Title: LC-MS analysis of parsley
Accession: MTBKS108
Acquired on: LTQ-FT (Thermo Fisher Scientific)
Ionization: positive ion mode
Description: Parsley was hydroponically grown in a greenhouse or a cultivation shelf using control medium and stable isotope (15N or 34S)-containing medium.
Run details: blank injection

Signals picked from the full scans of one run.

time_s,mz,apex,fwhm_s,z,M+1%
5680,488.2282,1.4e3,80,-,-
5680,366.3019,1.2e3,43,-,-
5689,430.3185,1.7e3,320,-,-
5689,381.0419,1.0e3,20,-,-
5691,722.5093,1.7e3,73,-,-
5691,634.4567,1.7e3,34,-,-
5691,271.1889,1.1e3,45,-,-
5694,552.5238,2.4e3,23,-,-
5694,581.6033,2.4e3,28,-,-
5694,442.0190,1.2e3,57,-,-
5697,690.6482,2.3e3,23,-,-
5697,736.6902,1.6e3,23,-,-
5697,381.0516,1.0e3,45,-,-
5700,690.6369,2.6e3,71,-,-
5700,440.3060,1.9e3,125,-,-
5700,736.6760,1.5e3,57,-,-
5700,850.0059,1.0e3,57,-,-
5703,650.0115,2.5e3,65,-,-
5703,526.2095,2.1e3,40,-,-
5703,471.2484,1.7e3,70,-,-
5703,502.2885,1.5e3,43,-,-
5703,1104.9909,1.5e3,57,-,-
5706,590.4303,2.0e3,37,1,36
5706,526.2207,1.6e3,23,-,-
5706,409.2794,1.1e3,14,-,-
5706,1348.9030,1.0e3,60,-,-
5708,644.5730,1.3e3,70,-,-
5708,656.5344,9.9e2,101,-,-
5711,442.0097,1.3e3,51,-,-
5711,625.5785,1.1e3,26,-,-
5714,643.5746,1.8e3,23,-,-
5714,445.2249,1.4e3,204,-,-
5720,413.2355,1.3e3,20,-,-
5723,556.4452,3.1e3,51,-,-
5723,539.4184,2.3e3,48,1,35
5723,880.6001,1.5e3,174,-,-
5723,409.2761,1.4e3,73,-,-
5723,673.4847,1.3e3,68,-,-
5723,939.8655,1.1e3,68,-,-
5725,546.4028,2.6e3,36,-,-
